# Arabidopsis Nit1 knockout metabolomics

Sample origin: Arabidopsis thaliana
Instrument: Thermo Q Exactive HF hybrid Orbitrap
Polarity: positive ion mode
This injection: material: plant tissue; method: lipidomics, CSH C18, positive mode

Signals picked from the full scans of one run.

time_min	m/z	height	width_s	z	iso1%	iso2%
4.02	764.0175	1.7e6	2	1	61	-
4.02	433.3317	1.3e6	6	-	-	-
4.02	429.3734	1.1e6	2	-	-	-
4.02	214.1008	9.1e5	6	-	-	-
4.02	212.6323	7.5e5	2	-	-	-
4.02	143.3691	7.4e5	3	-	-	-
4.02	714.5156	6.2e5	2	-	-	-
4.02	143.3727	6.1e5	3	-	-	-
4.02	191.6313	4.5e5	2	-	-	-
4.02	212.6386	4.5e5	3	-	-	-
4.03	184.1196	1.4e6	2	-	-	-
4.03	907.5217	9.2e5	3	-	-	-
4.03	341.3056	6.4e5	4	-	-	-
4.03	919.5580	6.1e5	2	-	-	-
4.03	184.3706	6.1e5	2	-	-	-
4.03	392.7783	3.9e6	4	2	44	-
4.03	772.5493	1.4e6	2	1	47	-
4.03	750.5071	1.4e6	3	1	51	-
4.03	844.5706	4.6e5	2	-	-	-
4.04	876.5611	3.8e6	4	1	51	19
4.04	599.5041	3.2e6	4	1	44	14
4.04	942.6158	2.0e6	3	1	53	-
4.04	615.3685	9.8e5	3	-	-	-
4.04	160.0229	4.9e5	4	-	-	-
4.05	859.5345	1.4e6	3	-	-	-
4.05	232.1198	1.4e6	14	-	-	-
4.05	758.4709	5.5e5	2	-	-	-
4.05	855.5005	1.3e6	4	1	45	-
4.05	206.0896	7.8e5	11	-	-	-
4.05	947.5711	7.7e5	2	1	47	-
4.05	200.0740	7.6e5	11	-	-	-
4.05	806.5422	6.8e5	3	-	-	-
4.05	802.5958	6.4e5	2	1	34	-
4.05	338.3421	6.0e5	8	-	-	-
4.05	824.5419	5.9e5	3	1	41	-
4.05	182.1276	5.2e5	2	-	-	-
4.05	809.5524	4.7e5	7	-	-	-
4.05	171.1494	4.6e5	8	-	-	-
4.06	904.6007	4.8e6	3	1	56	18
4.06	599.4680	1.6e6	3	1	44	-
4.06	350.2546	8.2e5	11	-	-	-
4.06	156.1133	7.9e5	10	-	-	-
4.06	209.0812	5.6e5	4	-	-	-
4.06	437.4108	5.2e5	2	-	-	-
4.06	563.4677	4.8e5	3	-	-	-
4.07	881.5167	4.6e5	3	1	62	-
4.07	959.5714	2.7e6	5	1	53	22
4.07	410.7785	1.9e6	4	2	55	-
4.07	160.0759	8.2e5	2	-	-	-
4.07	622.4452	7.3e5	2	1	30	-
4.08	939.5498	3.5e6	4	1	77	41
4.08	780.4813	1.9e6	3	1	49	14
4.08	236.1679	1.9e6	12	1	15	-
4.08	187.0578	5.9e5	9	-	-	-
4.08	242.1209	5.5e5	10	-	-	-
4.08	816.5768	5.1e5	2	1	55	-
4.08	726.5077	4.5e5	3	1	47	-
4.08	478.3899	4.4e5	7	1	37	-
4.09	742.5367	2.2e6	5	1	30	-
4.09	199.1888	1.8e6	16	-	-	-
4.09	324.2173	1.6e6	6	1	19	-
4.09	366.2643	7.5e5	10	1	21	-
4.09	752.5321	6.6e5	3	-	-	-
4.09	757.4880	5.6e5	2	-	-	-
4.09	616.3726	4.6e5	4	-	-	-
4.10	163.1330	1.6e6	17	1	10	-
4.10	561.4524	1.4e6	3	1	44	-
4.10	214.0803	1.1e6	7	-	-	-
4.10	722.5344	1.0e6	3	1	38	-
4.10	561.4883	7.0e5	4	1	35	-
4.10	300.1449	9.0e5	12	-	-	-
4.10	768.5630	7.1e5	3	1	50	-
4.10	838.5454	6.7e5	3	1	47	-
4.10	748.5488	6.0e5	3	1	49	-
4.10	798.5654	5.2e5	3	-	-	-
4.10	413.2666	5.1e5	4	1	27	-
4.10	832.5710	4.6e5	4	1	55	-
4.10	761.4628	4.5e5	2	1	42	-
4.11	403.7706	2.1e6	3	2	55	-
4.11	301.1413	1.8e6	4	1	19	-
4.11	806.5338	1.7e6	3	1	55	-
4.12	776.5209	3.1e6	3	1	50	-
4.12	795.5030	1.3e6	5	1	53	-
4.13	750.5054	1.2e6	2	1	51	-
4.13	247.1669	4.9e5	11	-	-	-
4.13	194.1542	1.8e6	18	-	-	-
4.13	724.4917	1.7e6	3	1	45	-
4.13	182.1275	4.8e5	2	-	-	-
4.14	790.5529	2.7e6	4	1	49	73
4.14	776.2326	2.3e6	3	1	70	62
4.14	217.0889	1.1e6	13	-	-	-
4.14	968.6318	6.6e5	3	1	61	-
4.14	521.4569	5.6e5	2	-	-	-
4.14	214.0742	5.5e5	6	-	-	-
4.14	258.0979	5.3e5	9	-	-	-
4.14	228.1052	4.9e5	11	-	-	-
4.15	214.1021	1.3e6	9	-	-	-
4.15	214.0778	1.2e6	16	-	-	-
4.15	216.0951	8.2e5	11	-	-	-
4.15	236.0742	7.9e5	12	-	-	-
4.15	219.0478	7.2e5	9	-	-	-
4.15	233.1124	5.8e5	13	-	-	-
4.15	893.5884	4.8e5	2	-	-	-
4.16	806.5561	7.7e5	2	1	52	-
4.16	313.2741	5.5e5	3	-	-	-
4.16	214.1056	5.3e5	10	-	-	-
4.16	832.6098	5.2e5	3	1	60	-
4.16	767.4848	4.2e6	5	1	50	-
4.16	904.5998	2.9e6	3	1	51	14
4.16	589.4828	2.0e6	2	-	-	-
4.16	188.6313	1.9e6	4	-	-	-
4.16	190.6287	1.2e6	3	-	-	-
4.16	188.6367	1.2e6	4	-	-	-
4.16	698.4769	1.0e6	3	1	38	-
4.16	143.3693	9.6e5	3	-	-	-
4.16	188.8821	8.6e5	4	-	-	-
4.16	190.6342	7.9e5	3	-	-	-
4.16	143.3729	6.1e5	3	-	-	-
4.16	188.8875	5.8e5	3	-	-	-
4.16	190.8795	5.7e5	3	-	-	-
4.16	415.2250	5.3e5	3	-	-	-
4.17	812.5796	7.9e5	5	1	53	-
4.17	670.4703	7.8e5	2	1	50	-
4.17	716.5242	5.3e5	3	-	-	-
4.18	686.4755	2.4e6	3	1	33	-
4.18	447.3473	6.4e5	6	-	-	-
4.18	551.4254	4.5e5	3	-	-	-
4.18	538.3684	4.4e5	3	-	-	-
4.19	433.3311	1.0e6	3	-	-	-
4.19	772.5471	8.4e5	2	1	56	-
4.19	340.3576	7.4e5	2	-	-	-
4.19	235.2058	5.0e5	1	-	-	-
4.20	191.8839	5.2e6	2	-	-	-
4.20	749.5193	4.6e6	2	1	58	11
4.20	793.5590	4.6e6	3	-	-	-
4.20	191.8895	3.1e6	2	-	-	-
4.20	788.5447	2.4e6	2	1	43	-
4.20	599.5046	2.3e6	2	1	49	-
4.20	604.4932	1.9e6	1	1	35	-
4.20	810.5381	1.8e6	2	-	-	-
4.20	787.4764	1.7e6	2	1	47	-
4.20	836.6270	1.6e6	1	-	-	-
4.20	731.5110	1.6e6	1	-	-	-
4.20	146.8640	1.3e6	2	-	-	-
4.20	146.8676	8.4e5	2	-	-	-
4.20	822.5660	7.2e5	4	-	-	-
4.20	192.8723	5.9e5	2	-	-	-
4.20	311.2583	4.8e5	1	-	-	-
4.20	233.1901	4.4e5	2	-	-	-
4.20	337.2739	4.1e6	2	1	31	-
4.20	808.5589	2.5e6	2	1	62	-
4.21	307.2269	3.5e6	2	1	12	-
4.21	547.4724	1.8e6	3	-	-	-
4.23	184.0735	5.1e6	3	-	-	-
4.23	304.2074	1.3e6	3	-	-	-
4.24	439.3787	2.2e6	3	-	-	-
4.24	780.1791	1.6e6	3	-	-	-
4.24	195.8878	5.7e5	3	-	-	-
4.25	257.2113	4.0e6	3	-	-	-
4.25	780.9520	2.5e6	3	1	49	-
4.25	124.9999	7.9e5	3	-	-	-
4.27	961.5877	3.0e6	2	-	-	-
4.27	686.4765	2.7e6	2	1	44	-
4.27	239.1535	1.8e6	2	-	-	-
4.27	739.5108	1.5e6	2	-	-	-
4.27	429.3731	2.5e6	2	-	-	-
4.28	757.5248	3.2e6	3	1	44	-
4.29	819.5727	4.1e6	6	-	-	-
4.29	153.3678	3.7e6	2	-	-	-
4.29	337.2744	3.5e6	3	-	-	-
4.29	333.2427	3.4e6	2	-	-	-
4.29	630.5085	3.0e6	2	-	-	-
4.29	792.9710	2.8e6	3	-	-	-
4.29	153.3717	2.6e6	3	-	-	-
4.29	497.3108	2.2e6	2	-	-	-
4.29	503.3736	1.8e6	1	-	-	-
4.29	543.4055	1.7e6	2	-	-	-
4.29	153.6187	1.7e6	2	-	-	-
4.29	862.6407	1.6e6	4	-	-	-
4.29	954.6155	1.3e6	2	-	-	-
4.29	153.6223	1.1e6	3	-	-	-
4.29	798.7371	9.7e5	2	-	-	-
4.29	786.4610	9.4e5	2	-	-	-
4.29	489.3574	7.0e5	2	-	-	-
4.29	353.2687	6.2e5	2	-	-	-
4.31	214.0946	1.5e6	2	-	-	-
4.31	261.2216	1.1e6	3	-	-	-
4.31	143.6205	5.6e5	2	-	-	-
4.32	425.8019	3.6e6	3	2	41	-
4.32	143.3694	1.6e6	4	-	-	-
4.32	417.3156	1.5e6	2	-	-	-
4.32	190.6341	1.2e6	3	-	-	-
4.32	143.3728	1.0e6	4	-	-	-
4.33	190.6287	1.9e6	4	-	-	-
4.33	190.8798	6.6e5	2	-	-	-
4.34	767.4853	1.8e6	3	-	-	-
4.34	790.5636	1.8e6	2	-	-	-
4.34	171.1493	4.9e5	14	-	-	-
4.35	918.6145	3.5e6	2	1	46	-
4.35	143.8732	1.9e6	2	-	-	-
4.35	857.5164	1.6e6	2	-	-	-
4.35	213.1363	1.5e6	2	-	-	-
4.35	143.8767	1.2e6	2	-	-	-
4.35	925.5324	1.2e6	8	-	-	-
4.35	556.4580	1.1e6	2	-	-	-
4.35	208.8798	8.6e5	2	-	-	-
4.35	144.1242	8.3e5	2	-	-	-
4.35	961.5874	8.0e5	2	-	-	-
4.35	557.4600	6.5e5	2	-	-	-
4.35	862.5713	6.5e5	4	-	-	-
4.35	213.3874	6.4e5	1	-	-	-
4.35	209.0811	6.1e5	2	-	-	-
4.35	201.6392	5.9e5	2	-	-	-
4.35	447.3475	1.5e6	3	-	-	-
4.37	184.6236	4.5e6	3	-	-	-
4.37	184.6288	2.9e6	3	-	-	-
4.37	597.4880	2.4e6	2	1	40	-
4.37	184.8743	1.9e6	3	-	-	-
4.37	232.1199	1.5e6	4	-	-	-
4.37	184.8795	1.3e6	3	-	-	-
4.37	774.5650	1.2e6	3	1	39	-
4.37	185.1252	4.4e5	2	-	-	-
4.37	752.5224	3.7e6	4	1	45	-
4.37	641.5147	3.0e6	2	1	33	-
4.37	825.6144	4.8e5	2	-	-	-
4.38	214.1014	1.1e6	7	-	-	-
4.39	716.5685	3.3e6	3	1	49	13
4.39	214.0804	1.3e6	3	-	-	-
4.39	445.3682	5.8e5	5	-	-	-
4.39	760.4877	2.8e6	2	1	47	-
4.39	930.6161	2.3e6	3	1	67	23
4.39	944.6315	1.5e6	3	1	56	22
4.39	702.5087	1.0e6	2	1	17	-
4.39	549.4887	9.8e5	3	1	36	-
4.39	759.5031	8.5e5	5	-	-	-
4.39	156.1134	8.2e5	11	-	-	-
4.39	926.5367	7.8e5	6	1	70	-
4.39	810.5643	6.6e5	2	-	-	-
4.39	702.5523	5.1e5	3	1	53	-
4.40	411.7863	2.6e6	3	2	58	-
4.40	949.5876	1.3e6	4	1	58	-
4.40	438.5038	8.8e5	3	-	-	-
4.40	182.6314	6.0e5	3	-	-	-
4.40	439.5077	4.7e5	2	-	-	-
4.40	209.0810	4.6e5	6	-	-	-
4.41	236.0742	8.0e5	12	-	-	-
4.41	242.1209	6.1e5	11	-	-	-
4.42	935.5717	2.7e6	3	1	57	19
4.42	785.5184	2.7e6	3	1	52	12
4.42	601.5199	1.3e6	6	1	43	-
4.42	771.5029	1.2e6	6	1	47	-
4.42	878.5765	1.2e6	5	1	54	-
4.42	906.6184	7.4e5	3	-	-	-
4.42	601.4839	6.4e5	3	-	-	-
4.42	236.1679	1.9e6	13	1	9	-
4.42	911.5722	1.6e6	3	1	49	18
4.42	905.5800	1.5e6	3	1	38	-
4.42	300.1449	1.0e6	13	-	-	-
4.42	188.0550	5.2e5	9	-	-	-
4.42	436.3424	4.8e5	6	-	-	-
4.43	782.4974	2.0e6	3	1	41	12
4.44	404.7785	4.2e6	3	2	52	-
4.44	808.5497	3.8e6	3	1	48	-
4.44	301.1411	1.4e6	5	1	19	-
4.44	366.2644	8.6e5	11	1	24	-
4.45	700.4926	4.6e6	3	1	39	11
4.45	187.0618	8.3e5	10	-	-	-
4.45	187.0578	5.4e5	10	1	14	-
4.45	478.3899	5.0e5	7	-	-	-
4.46	324.2174	1.7e6	6	-	-	-
4.46	163.1330	1.6e6	15	-	-	-
4.46	214.0778	1.4e6	12	-	-	-
4.46	214.1021	1.1e6	7	-	-	-
4.46	217.0889	8.9e5	12	-	-	-
4.46	216.0951	7.9e5	11	-	-	-
4.46	200.0740	7.3e5	11	-	-	-
4.46	214.0742	6.6e5	10	-	-	-
4.46	219.0478	6.5e5	13	-	-	-
4.46	228.1052	5.4e5	6	-	-	-
4.46	916.6074	4.8e5	3	1	57	-
4.46	233.1124	4.8e5	4	-	-	-
4.46	144.1749	4.4e5	11	-	-	-
4.47	778.5370	3.8e6	2	-	-	-
4.47	714.5077	3.4e6	8	1	49	15
4.47	744.5547	2.0e6	3	1	15	-
4.47	199.1888	1.8e6	19	-	-	-
4.47	561.4881	1.6e6	3	1	34	-
4.47	750.5297	1.6e6	5	1	44	-
4.47	563.4681	1.5e6	3	1	37	-
4.47	767.5077	1.0e6	2	1	36	-
4.47	867.5288	7.9e5	2	-	-	-
4.47	770.5793	7.4e5	2	1	76	-
4.47	923.6002	5.7e5	2	1	61	-
4.47	247.1668	5.1e5	11	-	-	-
4.47	928.5554	4.8e5	2	-	-	-
4.47	671.4659	4.6e5	5	-	-	-
4.47	160.0759	4.7e5	3	-	-	-
4.47	547.4723	4.6e5	2	-	-	-
4.48	531.4084	1.8e6	3	1	31	-
4.48	350.2546	7.1e5	11	1	35	-
4.48	395.3314	5.3e5	3	-	-	-
4.48	601.4258	4.4e5	5	-	-	-
4.49	726.5077	3.1e6	4	1	39	-
4.49	159.0112	6.1e5	10	-	-	-
4.49	714.5504	5.0e5	2	1	30	-
4.49	585.4522	4.5e5	3	1	26	-
4.50	159.0306	7.4e5	11	-	-	-
4.51	786.5044	3.4e6	3	-	-	-
4.51	970.6482	2.0e6	2	1	56	-
4.51	906.6170	1.9e6	3	1	54	-
4.51	881.5230	1.8e6	3	1	68	42
4.51	191.1325	1.7e6	3	-	-	-
4.51	143.8732	1.6e6	3	-	-	-
4.51	591.4998	1.6e6	2	1	28	-
4.51	191.1381	1.1e6	3	-	-	-
4.51	143.8769	1.0e6	3	-	-	-
4.51	429.3732	9.8e5	3	1	19	-
4.51	447.3474	9.4e5	3	1	17	-
4.51	599.5044	9.1e5	6	-	-	-
4.51	834.6225	8.9e5	4	1	61	-
4.51	791.5551	8.3e5	3	-	-	-
4.51	788.5468	7.9e5	5	-	-	-
4.51	191.3834	7.7e5	3	-	-	-
4.51	816.6506	7.6e5	4	-	-	-
4.51	761.5496	7.5e5	2	-	-	-
4.51	144.1241	6.7e5	3	-	-	-
4.51	904.4945	6.6e5	2	-	-	-
4.51	406.7941	6.4e5	3	2	63	-
4.51	626.5371	6.2e5	2	-	-	-
4.51	191.0705	5.8e5	3	-	-	-
4.51	543.4928	5.3e5	4	-	-	-
4.51	903.4907	5.1e5	3	-	-	-
4.51	186.8762	4.8e5	2	-	-	-
4.51	191.3887	4.8e5	3	-	-	-
4.51	785.4709	4.7e5	3	-	-	-
4.51	417.2408	4.5e5	2	-	-	-
4.52	424.7940	2.7e6	3	2	52	-
4.52	812.5810	1.5e6	3	1	51	-
4.52	409.3835	6.6e5	2	-	-	-
4.52	444.4204	1.3e6	3	1	33	-
4.53	601.5194	5.0e6	3	1	44	10
4.53	878.5771	3.9e6	3	1	43	13
4.53	861.5504	1.6e6	3	1	49	-
4.53	787.5069	1.5e6	3	1	27	-
4.53	806.5784	1.2e6	2	1	47	-
4.53	909.5012	5.9e5	2	-	-	-
4.53	789.5158	5.7e5	1	-	-	-
4.53	734.5804	5.7e5	2	-	-	-
4.53	258.0979	5.3e5	12	-	-	-
4.53	903.5639	4.8e5	3	-	-	-
4.53	612.5354	4.5e5	5	-	-	-
4.54	150.0268	1.5e6	3	-	-	-
4.54	797.5966	1.2e6	2	-	-	-
4.54	774.5634	7.7e5	2	-	-	-
4.54	925.5310	4.6e5	2	-	-	-
4.54	417.3367	1.3e6	2	-	-	-
4.54	403.7705	7.5e5	5	-	-	-
4.54	806.5335	6.9e5	3	-	-	-
4.55	337.2739	3.6e6	3	1	24	-
4.55	563.4676	3.2e6	3	1	34	-
4.55	718.5393	1.4e6	2	1	35	-
4.55	938.5934	8.5e5	2	-	-	-
4.55	307.2272	6.5e5	2	-	-	-
4.56	571.4717	3.5e6	3	1	48	-
4.56	309.2425	2.8e6	2	1	19	-
4.56	192.1370	2.0e6	3	-	-	-
4.56	810.5725	1.8e6	2	-	-	-
4.56	192.1424	1.2e6	3	-	-	-
4.56	385.3466	1.2e6	2	-	-	-
4.56	192.3880	9.5e5	3	-	-	-
4.56	192.3932	6.6e5	3	-	-	-
4.56	189.6364	2.6e6	3	-	-	-
4.56	311.2584	1.7e6	4	-	-	-
4.56	189.6419	1.7e6	3	-	-	-
4.58	124.9999	1.3e6	5	-	-	-
4.61	573.4877	4.2e6	3	1	47	-
4.61	184.0735	4.0e6	5	-	-	-
4.61	233.1534	3.2e6	3	-	-	-
4.61	233.1607	1.8e6	3	-	-	-
4.61	233.4045	1.5e6	3	-	-	-
4.61	233.4113	9.5e5	3	-	-	-
4.61	261.2215	6.8e5	3	-	-	-
4.62	787.5307	2.0e6	3	-	-	-
4.63	891.5637	8.2e5	1	-	-	-
4.64	937.5864	3.6e6	3	1	58	-
4.64	804.5526	3.5e6	4	1	41	-
4.64	786.5304	2.7e6	5	-	-	-
4.64	961.6563	1.5e6	3	-	-	-
4.64	750.5648	1.4e6	3	-	-	-
4.64	689.4964	8.8e5	2	-	-	-
4.64	826.5956	3.3e6	3	1	29	-
4.64	339.2899	8.5e5	3	-	-	-
4.65	570.5100	2.1e6	3	-	-	-
4.65	413.8017	1.9e6	3	2	60	-
4.66	198.6469	4.7e6	2	-	-	-
4.66	198.8917	3.6e6	2	-	-	-
4.66	777.5537	3.4e6	2	1	43	-
4.66	806.5330	2.7e6	2	1	46	25
4.66	198.8976	2.3e6	2	-	-	-
4.66	963.6035	1.9e6	3	1	43	-
